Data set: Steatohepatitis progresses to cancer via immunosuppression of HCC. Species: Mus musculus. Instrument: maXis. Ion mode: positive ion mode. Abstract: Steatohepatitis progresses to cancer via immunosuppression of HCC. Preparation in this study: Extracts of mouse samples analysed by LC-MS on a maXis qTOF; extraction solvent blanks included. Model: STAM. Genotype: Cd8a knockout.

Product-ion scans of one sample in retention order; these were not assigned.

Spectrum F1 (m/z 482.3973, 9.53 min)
       m/z  Rel. Int.
  482.3967        100
  194.1191          9
  206.1186          5
  479.8318          5
  197.0786          4
  445.2998          4
  221.1387          4
  465.3300          4
  213.1826          4
  167.0645          4
  180.1017          4
  383.7666          3
  197.1239          3
  262.1683          3
  454.3522          3
  480.3742          3
  129.0677          3
  203.1807          3
   83.0843          3
   85.0971          3
   97.1045          3
  316.6696          3
  190.0970          2
  233.1368          2
  246.1249          2
  479.3021          2
  203.1015          2
  372.1931          2

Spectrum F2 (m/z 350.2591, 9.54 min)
       m/z  Rel. Int.
  350.2593        100
  331.2122         20
  348.2902         11
  295.1924         10
  348.2619         10
  313.2096         10
  112.0287          9
  327.1608          8
  331.1654          8
  332.2208          8
  131.0016          8
  336.8337          5
  294.0077          4
  265.0602          4
  288.2391          4
  337.2085          4
  165.1150          4
  223.0567          4
  247.1637          4
   94.0689          4
  232.1450          4
  346.9825          4
  203.0231          3
  211.1392          3
  238.0673          3
  137.1017          3
  279.2349          3
  297.1191          3

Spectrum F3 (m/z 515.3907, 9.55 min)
       m/z  Rel. Int.
  350.2611        100
  142.0266         47
  513.3547         38
  331.2162         33
  350.7593         31
  313.2069         17
  223.0524         12
  231.1432         12
  512.3085         12
  387.2486         11
  167.0261          9
  473.3084          9
  405.2502          8
  351.2574          7
  130.9999          6
  512.3562          6
  240.1446          6
   85.1025          5
  176.9924          5
  112.0334          5
  481.2895          5
  332.2167          5
  455.2891          5
  219.0453          4
  313.2747          4
  136.0865          4
  192.0799          4
  304.1466          4

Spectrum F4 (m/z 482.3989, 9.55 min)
       m/z  Rel. Int.
  482.3987        100
  197.0802         22
  182.0583          9
  194.1175          7
  480.3564          7
  479.4941          6
  135.0464          6
  165.0881          6
  179.0735          5
  262.1572          5
  480.3931          5
  479.3987          5
  219.2024          5
  189.0916          5
  170.1059          4
  317.0932          4
  305.2188          4
  443.3547          4
  161.1322          4
  168.0958          4
  173.1003          4
  230.1462          4
  285.1371          4
  444.3641          4
  461.3917          4
  220.1264          4
  437.2817          4
  223.0641          4

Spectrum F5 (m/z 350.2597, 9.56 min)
       m/z  Rel. Int.
  350.2594        100
  331.2161         37
  112.0299         18
  149.0128         16
  313.2065         16
  223.0487         15
  131.0024         13
  332.2215         12
  313.2752          9
   81.0706          8
  231.1458          8
  295.1990          6
  239.2344          5
  221.1823          5
   79.0556          4
  314.2162          4
  119.0694          4
  247.2057          4
  191.0366          4
  229.9433          4
  161.1196          4
  348.2575          4
  165.1736          3
  309.9019          3
  331.2850          3
   85.1031          3
  160.9720          3
  283.1021          3

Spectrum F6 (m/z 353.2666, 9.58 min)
       m/z  Rel. Int.
  353.2669        100
  351.2410         14
  333.2972          7
   81.0708          4
  291.0970          4
  136.1073          4
  350.8481          4
  120.0797          3
  177.1704          3
  114.0263          3
  338.3230          3
  331.2185          3
  217.1495          3
  265.1775          3
  334.2787          3
  175.0739          3
   97.1046          2
  161.1344          2
  245.2153          2
  316.2663          2
  263.2399          2
  161.1131          2
  153.0049          2
  227.0456          2
   90.0531          1
  203.1821          1

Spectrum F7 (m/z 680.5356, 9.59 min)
       m/z  Rel. Int.
  353.2658        100
  515.3957         49
  350.2605         38
  350.7608         28
  354.2716         25
  515.8988         20
  677.4781          7
  231.1419          7
  131.0030          5
  516.4046          5
  677.4111          4
  149.0134          4
  313.2094          4

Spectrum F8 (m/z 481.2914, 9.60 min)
       m/z  Rel. Int.
  481.2936        100
  355.2242         12
  356.2344          4
  478.3986          4
  479.3537          4
  206.1178          3
   94.0749          2
   99.0469          2
   91.0771          2
  179.0697          2
  252.2029          2
  479.2227          2
  320.1600          2
  130.0832          2
  277.2207          2
  125.0668          2
  445.3977          2
  447.3468          2
  461.3319          2
  478.2661          2
  133.0991          2
  203.1765          2
  235.0852          2
  267.1779          2
  149.0591          2
  226.1552          2
  267.1440          2
  290.1121          2

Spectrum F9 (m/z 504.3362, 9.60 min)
       m/z  Rel. Int.
  501.3658        100
  197.0822         76
  502.3565         51
  502.3861         41
  198.0872         30
  291.2291         19
  487.3164         17
  501.3075         17
  219.1743         16
  469.2945         16
  263.1339         15
  501.2810         15
  131.0888         13
  237.1097         12
  342.2695         12
  154.0653         11
  181.1237         11
  121.1016         11
  221.1103         11
  465.3763         10
  488.3155         10
  443.3916         10
  135.1194         10
  109.1026         10
  195.1375         10
  203.1797         10
  433.2562         10
  470.3033          9

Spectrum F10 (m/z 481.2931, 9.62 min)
       m/z  Rel. Int.
  481.2912        100
  355.2289         13
  356.2314          7
  479.3480          6
  443.3528          5
  179.0686          4
  479.3108          3
  144.0905          3
  177.0941          3
  439.2903          3
  155.0098          3
  213.1237          3
  233.1778          3
  356.3442          3
  478.4058          3
  163.0778          3
  462.3715          3
  206.2108          2
  478.3251          2
  249.0603          2
  107.0877          2
  177.1233          2
  205.1195          2
  189.1094          2
  240.1494          2
  239.1712          2
  262.1418          2
  313.2799          2

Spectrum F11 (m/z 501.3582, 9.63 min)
       m/z  Rel. Int.
  501.3593        100
  499.3443         16
  498.3740         13
  498.3398         12
  498.4280         10
  498.2763          9
  279.1606          9
  197.0831          9
  487.3085          7
  131.0820          6
  149.1414          6
  122.1137          5
  235.1753          5
   83.0827          5
  170.8784          4
  499.2607          4
  211.0967          4
  234.0630          4
  340.2643          4
  149.0144          3
  203.0763          3
  175.1443          3
  231.1722          3
  494.3437          3
  114.0584          3
  284.1306          3
  178.0438          3
  234.0374          3

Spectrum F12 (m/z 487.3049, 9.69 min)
       m/z  Rel. Int.
  485.3610        100
  197.0808         79
  487.3018         53
  484.3503         29
  198.0863         14
  135.1178         12
  251.1259          9
  154.0647          8
  321.2785          8
  221.1165          7
  469.2829          7
  121.1023          7
  109.1042          7
  275.1235          7
  231.0994          7
  209.1530          6
  147.1154          6
  237.1145          6
  193.1594          6
  169.1233          6
  247.1432          6
  195.1370          5
  292.2263          5
  263.1310          5
  485.2641          5
  217.1253          5
  243.2027          5
  207.0996          4

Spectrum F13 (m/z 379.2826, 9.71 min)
       m/z  Rel. Int.
  379.2849        100
  376.7711         19
  377.2631          9
   93.0672          8
  343.1932          6
  136.9897          6
  360.3209          6
  121.0345          6
  297.1624          6
  377.3980          6
  149.0109          5
  109.1001          5
  145.1044          5
   97.1037          5
  290.2564          5
  112.0288          5
  247.2084          5
  359.3098          5
  376.9496          5
  325.2089          4
  359.1490          4
  364.2896          4
  151.0901          4
  333.1660          4
  360.2332          4
  276.2715          4
  359.2681          4
  363.3404          4

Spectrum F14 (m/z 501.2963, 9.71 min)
       m/z  Rel. Int.
  501.2992        100
  499.3556         12
  498.3662          9
  499.3094          5
  498.3145          5
  197.0823          5
  485.3926          5
  498.2788          5
  462.2738          3
  213.1721          3
  301.1389          3
  393.2650          3
  197.1672          3
  270.1103          3
  350.7662          3
  162.0288          2
  201.1644          2
  483.3471          2
  351.2401          2
  485.8716          2
  483.3905          2
  305.2654          2
  441.2690          2
  145.0546          2
  137.1345          2
  251.2034          2
  320.2184          2
  331.2705          2

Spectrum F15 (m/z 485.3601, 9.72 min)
       m/z  Rel. Int.
  485.3567        100
  483.3857         12
  197.0830         11
  482.3981         11
  321.2765         10
  483.2898          6
  483.3394          5
  482.2903          4
  437.2600          2
  237.1124          2
  235.0920          2
   76.0414          2
  343.1992          2
  125.0641          2
  318.1951          2
  131.0868          2
  133.1045          2
  188.0867          2
  119.0787          1
  139.1089          1
  198.0725          1
  277.8803          1
  148.9925          1
  169.0778          1
  357.2119          1
  273.1468          1
  457.3059          1
  151.0773          1

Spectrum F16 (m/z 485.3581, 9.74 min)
       m/z  Rel. Int.
  485.3598        100
  197.0824         14
  483.3743         13
  482.3940          9
  483.3003          7
  321.2783          6
  482.3466          4
  165.0912          2
  322.2877          2
  482.2969          2
  237.1178          2
  121.1001          2
  427.2848          2
  464.3803          2
  469.2872          2
  205.0876          1
  135.1230          1
  323.1884          1
  177.0863          1
  301.1504          1
  409.2755          1
   96.0899          1
  116.0579          1
  219.0907          1
  235.0942          1
  414.3987          1
  134.0336          1
  402.9990          1

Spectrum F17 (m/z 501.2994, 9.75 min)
       m/z  Rel. Int.
  499.3425        100
  501.2964         44
  498.3662          6

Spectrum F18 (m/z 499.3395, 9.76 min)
       m/z  Rel. Int.
  499.3397        100
  497.3545         10
  497.2769          6
  497.4014          2
  496.4101          2
  140.0680          1
  350.2526          1
  496.3729          1
  121.1017          1
  208.0471          1
  482.3201          1
  462.3716          1
  173.0175          1
  496.2743          1
  155.0182          1
  387.3180          1
  409.2337          1
  497.2213          1
  379.2810          1
  271.0994          1
  116.0686          1
  156.0930          1
  229.1982          1
   98.1023          1
  163.1589          1
  186.8285          1
  219.1772          1
  269.2279          1

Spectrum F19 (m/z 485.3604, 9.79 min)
       m/z  Rel. Int.
  485.3600        100
  483.3806         98
  483.3451         30
  482.3923         25
  197.0837         23
  482.2959         22
  235.1482         10
  147.1199          7
  465.3598          7
  465.3975          7
  243.1729          6
  313.2919          6
  464.3853          6
  217.0827          6
  251.2151          6
  321.2751          6
  206.1216          5
  437.2787          5
  465.3408          5
  209.1492          5
  245.2275          5
  376.7764          5
  379.3705          5
  429.2173          5
  177.0441          4
  227.0463          4
  418.3745          4
  447.3219          4

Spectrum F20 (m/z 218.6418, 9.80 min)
       m/z  Rel. Int.
  207.1326        100
  149.0137         42
  131.0015         22
  167.0287         18
  198.1283         14
   97.1077         13
  112.9919         13
  131.0190         10
  179.0959         10
  135.1160          9
  207.8053          9
  207.0880          8
  116.9880          8
  198.8183          8
  149.1301          8
  217.1095          8
  216.2521          7
  216.2678          7
  139.1166          6
  132.0053          5
  181.1605          5

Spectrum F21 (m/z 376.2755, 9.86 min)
       m/z  Rel. Int.
  376.2730        100
  339.2190         26
  244.1533         18
  121.0669         17
  357.2296         14
  357.2812         14
  357.3035         12
  157.1130          9
  374.2737          9
  353.2088          9
  109.1016          8
  167.0233          8
   85.0600          7
  340.1964          7
  112.0281          7
  227.0332          7
  341.2213          7
  359.1549          6
  359.2707          6
  123.1142          5
  203.1792          5
  351.1654          5
  257.1169          5
  149.0105          5
  265.0805          5
  339.2946          5
  340.2915          5
  130.9771          5

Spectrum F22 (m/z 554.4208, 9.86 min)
       m/z  Rel. Int.
  376.2766        100
  376.7760         56
  377.2799         20
  244.1498         18
  339.2227         17
  339.2917         10
  357.2273          9
  421.3720          7
  552.4110          7
  335.2923          7
  247.2454          6
  378.2640          6
  205.0860          6
  430.3057          6
  483.3828          6
  445.3050          6
  499.3352          6
   85.0218          6
   81.0701          6
  148.0397          6
  209.1338          6
  432.3446          6
  112.0284          5
  529.9689          5
  205.2062          5
  379.7361          5
  453.3241          5
  494.3330          5

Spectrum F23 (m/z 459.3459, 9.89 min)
       m/z  Rel. Int.
  165.0915        100
  459.3492         84
  457.3445         49
  457.4095         33
  177.0913         28
  457.2814         23
  456.4142         21
  149.0944         18
  441.3539         16
  121.1021         16
  131.0870         15
  456.3438         15
  123.1179         14
  389.3088         14
  175.1138         12
  456.3139         12
  205.1228         12
  133.0993         11
  403.2800         11
  125.0969         11
  135.1193         11
  443.3888         10
  329.2746         10
  162.0221         10
  119.0898          9
  355.2300          9
  218.1357          9
   81.0685          9

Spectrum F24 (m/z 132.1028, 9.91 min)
       m/z  Rel. Int.
  132.1028        100
   86.0937         57
   91.0536          8
   84.0793          6

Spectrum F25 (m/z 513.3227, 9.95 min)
       m/z  Rel. Int.
  513.3201        100
  142.0279         38
  510.4298         32
  511.3025         27
  234.0869         25
  197.0801         23
  511.3358         20
  235.0939         12
  231.0976         12
  511.4237         11
  376.2800         10
  219.0961         10
  462.2592          9
  231.1240          9
  497.3479          8
  126.0230          8
  457.3564          7
  480.2629          7
  163.1505          7
  477.3026          7
  510.2868          7
  262.1535          7
  463.2691          6
  139.0413          6
  315.2744          6
  188.1458          6
  339.2265          6
  495.3087          6

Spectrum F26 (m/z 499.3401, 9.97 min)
       m/z  Rel. Int.
  499.3424        100
  497.3206         18
  496.4131         18
  497.3656         14
  497.4078          6
  497.2732          6
  496.3263          5
  483.3489          4
  140.0692          4
  175.0751          4
  465.3005          3
  385.2736          3
   84.0415          3
  184.0764          3
  441.2784          3
  478.3921          3
  485.3931          3
  450.4050          3
  422.3318          3
  175.1168          3
  121.1027          3
  367.3255          3
  443.3939          3
  456.4221          3
  135.1168          3
  252.0898          3
  267.1549          3
  352.0296          3

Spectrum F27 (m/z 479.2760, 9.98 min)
       m/z  Rel. Int.
  479.2766        100
  165.0917         10
  477.3968          9
  477.3365          7
  357.3251          7
  460.3521          6
   95.0807          4
  182.1185          4
  383.3308          4
  145.1028          4
  279.2265          4
  425.3726          4
  477.4667          4
  217.2039          4
  363.3311          4
  188.1183          4
  226.0606          4
  234.9330          4
  384.3292          3
  444.3484          3
  133.0995          3
  321.2915          3
  149.1359          3
  232.1412          3
  364.3251          3
  126.0195          3
  142.1182          3
  166.0907          3

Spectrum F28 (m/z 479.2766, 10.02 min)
       m/z  Rel. Int.
  479.2776        100
  477.3972         20
   97.1013         10
  477.3636          9
  459.3624          8
  109.1027          6
  460.3352          6
  163.1472          5
  357.3205          5
  439.3304          5
  174.1454          5
  359.3279          4
  245.1531          4
  291.1555          4
  353.3045          4
  401.1963          4
  413.3029          4
  441.3598          4
  137.0480          4
  210.1158          4
  252.0514          4
  333.2343          4
  477.3142          4
  435.3529          4
  167.1456          4
  365.1689          4
  193.1252          4
  223.0626          4

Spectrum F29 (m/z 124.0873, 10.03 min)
       m/z  Rel. Int.
  124.0860        100
  124.0290         17
  124.0420         16
  123.0929         13
  123.9916          7

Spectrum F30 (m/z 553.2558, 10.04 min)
       m/z  Rel. Int.
  553.2545        100
  551.3093          8
  427.3563          6
  550.3727          6
  468.8315          4
  485.3630          4
  149.1344          4
  251.2132          4
  221.1563          3
  113.0987          3
  485.3207          3
  533.3881          3
  163.1031          3
  211.0897          3
  419.1788          3
  428.3229          3
  492.4012          3
  247.2159          3
  202.1670          3
  543.2235          3
  337.2532          3
  162.0789          3
  165.0949          3
  203.0363          3
  233.1397          3
  379.1836          3
  397.3427          3
  219.0982          3

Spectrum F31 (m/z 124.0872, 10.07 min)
       m/z  Rel. Int.
  124.0861        100
  115.9679          7

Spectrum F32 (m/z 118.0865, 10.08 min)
       m/z  Rel. Int.
  118.0873        100
  101.0579          5

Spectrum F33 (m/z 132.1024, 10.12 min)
       m/z  Rel. Int.
   86.0969        100
  132.1041         50
  109.0136         11
  109.0297          7
  111.1490          4

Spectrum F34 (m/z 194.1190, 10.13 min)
       m/z  Rel. Int.
  194.1193        100
  135.0467         33
  182.1197         27
  144.0637         13
  191.1196         13
   93.0713         12
  117.8988         11
  170.0822         11
  191.0764         10
  182.0860         10
  137.0533          9
  153.1343          9
  136.0858          8
  158.0777          7
  135.0264          7
  181.0528          7
   91.0546          7
  190.9889          7
  188.1021          6
  121.1028          6
  153.9809          6

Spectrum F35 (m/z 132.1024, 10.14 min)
       m/z  Rel. Int.
  132.1043        100
   86.0971         98
  113.9671         10
  111.0234          5

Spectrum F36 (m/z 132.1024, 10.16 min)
       m/z  Rel. Int.
   86.0971        100
  132.1036         55
   88.0038          6
  106.0144          6
   90.9752          5

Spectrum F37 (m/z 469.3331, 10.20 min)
       m/z  Rel. Int.
  469.3311        100
  187.0377         58
  188.0731         22
  205.0987         20
  183.0490         12
  467.3754         11
  159.0932         10
  202.1146          9
  467.3206          8
  126.0220          7
  450.3525          7
  415.2791          7
  466.3823          7
   98.9854          7
  223.1673          7
  415.3311          7
  184.0754          6
  463.3066          6
  466.3350          6
  342.2762          6
  109.1029          6
  420.5045          6
   97.0995          6
  307.9971          6
  433.3665          6
  146.0615          5
  300.2849          5
  353.2858          5

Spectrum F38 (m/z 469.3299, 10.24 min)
       m/z  Rel. Int.
  469.3293        100
  187.0359         40
  146.0647         21
  176.1062         12
  430.3701         12
  166.0941         10
  218.0922          9
  205.1059          8
  342.3100          8
  454.3451          8
  371.2405          7
  380.1555          7
  467.2458          7
  344.3271          7
  413.3385          7
  231.1276          7
  441.3388          7
  247.9271          6
  436.2618          6
   81.0687          6
  353.2912          6
  421.3481          6
   98.9850          6
  215.1836          6
  337.2534          6
  218.1290          6
  337.2714          6
  341.3273          6

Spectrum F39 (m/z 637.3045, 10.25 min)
       m/z  Rel. Int.
  637.3047        100
  581.2410         59
  337.0226         23
  393.0860         21
  582.2458         21
  525.1806         17
  526.1801          6
  583.2414          4
  394.0890          4
  469.1131          3

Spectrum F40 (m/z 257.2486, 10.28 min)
       m/z  Rel. Int.
  257.2497        100
  117.0923         11
  233.2139          6
  163.1501          5
   83.0862          5
  153.1299          5
  212.0527          5
  187.1718          4
   90.9785          4
  255.1311          3

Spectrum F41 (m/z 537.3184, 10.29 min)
       m/z  Rel. Int.
  537.3155        100
  535.2712         28
  535.3896         17
  535.3375         12
  534.4156         10
  461.2398          8
  397.3624          6
  219.9713          6
  148.0056          6
  415.9579          5
  447.2196          5
  503.4043          5
  534.3759          5
  223.1846          4
  168.0952          4
  279.1717          4
  355.2763          4
  221.1548          4
  433.2005          4
  246.1775          4
  375.3295          4
  287.1694          4
  152.0822          3
  165.0802          3
  327.6604          3
  118.0872          3
  125.0560          3
  176.9815          3

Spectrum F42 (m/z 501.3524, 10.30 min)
       m/z  Rel. Int.
  501.3548        100
  499.3447         67
  481.3281         45
  483.3344         30
  498.3341         16
  203.0702         14
  498.3652         14
  219.0611         13
  293.2556         11
  149.1331          9
  175.0713          9
  485.3526          8
  457.3616          8
  468.3501          7
  444.3934          7
  433.3317          7
  484.3340          6
  181.1299          6
  408.3195          6
  459.0896          6
  463.4121          6
  335.2628          6
  317.2253          6
  141.0725          5
  254.1391          5
  346.2884          5
  379.7839          5
  456.3198          5

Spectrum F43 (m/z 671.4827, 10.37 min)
       m/z  Rel. Int.
  671.4857        100
  669.4482          8
  321.1713          7
  319.2214          6
  392.2492          6
  279.2299          5
  668.4671          5
  434.3478          5
  161.1361          5
  381.1689          5
  669.5596          5
  242.1086          4
  460.3783          4
  284.1821          4
  234.1233          4
  654.4719          4
  536.3289          4
  184.8961          4
  628.4771          4
  160.0682          4
  668.5485          4
  521.9905          4
  199.1791          4
  413.2512          3
  116.0695          3
  472.3406          3
  669.9037          3
  366.1547          3

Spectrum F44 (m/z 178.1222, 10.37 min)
       m/z  Rel. Int.
  178.1257        100
  119.0483         18
  138.0793         13
  135.9241          8

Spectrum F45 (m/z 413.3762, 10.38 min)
       m/z  Rel. Int.
  149.0968        100
  413.3773         38
  150.0981          9
  173.1001          6
  411.3274          5
  411.3716          5
  138.1366          4

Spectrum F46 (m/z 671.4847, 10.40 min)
       m/z  Rel. Int.
  671.4838        100
  669.4678         16
  392.2650          6
  668.4236          5
  371.2773          4
  342.1943          4
  261.2216          4
  196.1521          3
  636.0668          3
  497.8355          3
  575.4753          3
  455.5402          3
  259.0791          3
  668.5538          3
  272.1218          3
  653.4826          3
  265.1683          3
  332.2535          3
  377.2292          3
  457.7539          3
  655.4823          3
  376.2421          3
  401.2090          3
  243.0865          2
  469.3692          2
  131.0055          2
  156.0438          2
  375.2568          2

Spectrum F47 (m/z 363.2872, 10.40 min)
       m/z  Rel. Int.
  363.2892        100
  361.2954         13
  109.0941         13
  139.1169         12
  191.1453         12
  136.1305         10
  254.1602         10
  215.1450          9
  346.3112          9
  260.2395          9
  207.0128          8
  185.0058          8
  360.7786          8
  269.2643          8
  347.2585          8
  361.2260          8
  149.0161          7
  253.1937          7
   81.0697          7
  165.1199          7
  203.0134          7
  307.2009          7
  343.2930          6
  242.9643          6
  323.2122          6
  288.1223          6
  288.1737          6
  305.2375          6

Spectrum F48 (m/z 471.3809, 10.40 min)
       m/z  Rel. Int.
  469.3309        100
  471.3791         94
  187.0364         17
   81.0718          9
  469.4058          8
  469.2516          6
   85.1027          6
  469.2243          6
  131.0896          6
  355.1617          6
  107.0894          5
  151.1581          5
  211.2376          5
  138.1391          5
  180.1790          5
  247.1678          5
  468.2986          5
  301.2249          5
  161.1370          5
  217.1923          5
  227.1860          5
  290.1848          5
  314.2168          5
  273.1477          5
  275.1851          5
  277.2154          5
  464.3565          5
  134.0826          4

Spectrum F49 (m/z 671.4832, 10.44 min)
       m/z  Rel. Int.
  671.4866        100
  669.4754         21
  668.4577          7
  101.0717          7
  669.3890          6
  120.0644          5
  335.1824          4
  335.1371          4
  171.1119          3
  654.4709          3
  318.2381          3
  387.3263          3
  336.1927          3
  388.2144          3
  633.5261          3
   86.0964          3
  588.3878          3
  176.1044          3
  207.1419          3
  517.2589          3
  472.7302          3
  546.3831          3
  137.0445          3
  365.3025          3
  271.2357          3
  299.0432          3
  348.2769          3
  357.2805          3

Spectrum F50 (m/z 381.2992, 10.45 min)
       m/z  Rel. Int.
  381.2964        100
  203.0207         12
  339.1783         10
  379.2935         10
  357.1982          9
  187.0262          7
  131.0025          6
  359.1855          6
  128.9830          5
  189.0059          5
  169.0201          5
  213.0859          5
  273.8870          4
  269.1762          4
  337.1882          4
  116.9834          4
  157.0124          4
  229.0381          4
  175.1500          4
  257.2339          4
  340.1889          4
  377.7398          4
  102.0587          4
  213.0048          3
  341.1605          3
  231.0880          3
  252.1469          3
  177.1269          3

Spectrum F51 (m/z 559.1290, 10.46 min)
       m/z  Rel. Int.
  559.1294        100
  557.4592         16
  556.4252          9
  557.3738          9
   81.0705          7
  167.1077          7
  139.1138          6
  279.2323          5
  287.0037          5
  433.1642          5
  355.9181          4
  147.1195          4
  299.0762          4
  277.2241          4
  193.1983          4
  540.4657          4
   89.0600          4
  436.4874          4
  521.2986          4
  533.1604          4
  225.0681          4
  449.3703          4
  159.1154          3
  193.0546          3
  194.1337          3
  227.0442          3
  324.2368          3
  379.2885          3
